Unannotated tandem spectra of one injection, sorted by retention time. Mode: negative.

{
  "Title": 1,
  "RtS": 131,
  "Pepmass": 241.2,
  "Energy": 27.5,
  "masses": [197.0, 198.1],
  "heights": [999, 98]
}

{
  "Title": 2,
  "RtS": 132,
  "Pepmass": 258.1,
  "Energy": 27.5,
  "masses": [178.0, 179.0, 194.2],
  "heights": [999, 104, 50]
}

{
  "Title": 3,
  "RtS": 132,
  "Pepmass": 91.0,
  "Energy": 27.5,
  "masses": [59.0, 70.9, 89.0, 91.1],
  "heights": [58, 89, 34, 999]
}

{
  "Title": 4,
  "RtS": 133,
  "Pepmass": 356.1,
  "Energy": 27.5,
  "masses": [194.0],
  "heights": [999]
}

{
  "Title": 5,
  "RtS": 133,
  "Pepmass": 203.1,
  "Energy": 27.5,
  "masses": [115.9, 117.1, 142.0, 159.0, 160.1, 186.0],
  "heights": [244, 22, 94, 999, 128, 109]
}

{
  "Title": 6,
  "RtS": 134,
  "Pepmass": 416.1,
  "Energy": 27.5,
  "masses": [373.3, 399.0],
  "heights": [49, 999]
}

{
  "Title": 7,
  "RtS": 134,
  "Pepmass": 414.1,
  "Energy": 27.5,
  "masses": [190.1, 304.2, 341.0, 355.2, 378.1, 379.1, 395.3, 396.4, 397.1, 398.2],
  "heights": [64, 23, 27, 28, 23, 25, 20, 290, 999, 89]
}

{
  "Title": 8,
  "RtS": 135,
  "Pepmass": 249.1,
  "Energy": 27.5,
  "masses": [74.0, 113.0, 130.9, 174.0, 205.2],
  "heights": [30, 42, 999, 87, 28]
}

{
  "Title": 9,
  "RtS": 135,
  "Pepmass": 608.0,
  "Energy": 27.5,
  "masses": [249.1, 577.3],
  "heights": [999, 28]
}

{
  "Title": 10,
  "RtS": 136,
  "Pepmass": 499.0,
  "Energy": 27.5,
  "masses": [249.1],
  "heights": [999]
}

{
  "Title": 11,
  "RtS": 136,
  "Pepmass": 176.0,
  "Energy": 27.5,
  "masses": [148.0, 149.1, 156.9, 175.9],
  "heights": [52, 6, 6, 999]
}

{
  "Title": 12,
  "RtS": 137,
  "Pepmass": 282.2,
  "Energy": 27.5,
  "masses": [163.1, 207.1, 220.1, 221.3, 238.1, 239.2, 264.1, 265.0],
  "heights": [49, 32, 223, 40, 999, 137, 701, 85]
}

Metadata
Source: Rattus norvegicus
Acquired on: Thermo Q Exactive Orbitrap
Sample: method: negative mode, reversed phase C18-PFP; material: brain tissue; chromatography: Reversed phase; ACE Excel 2 C18-PFP (100 x 2.1mm, 2um)
Title: Cocaine administration and withdrawal
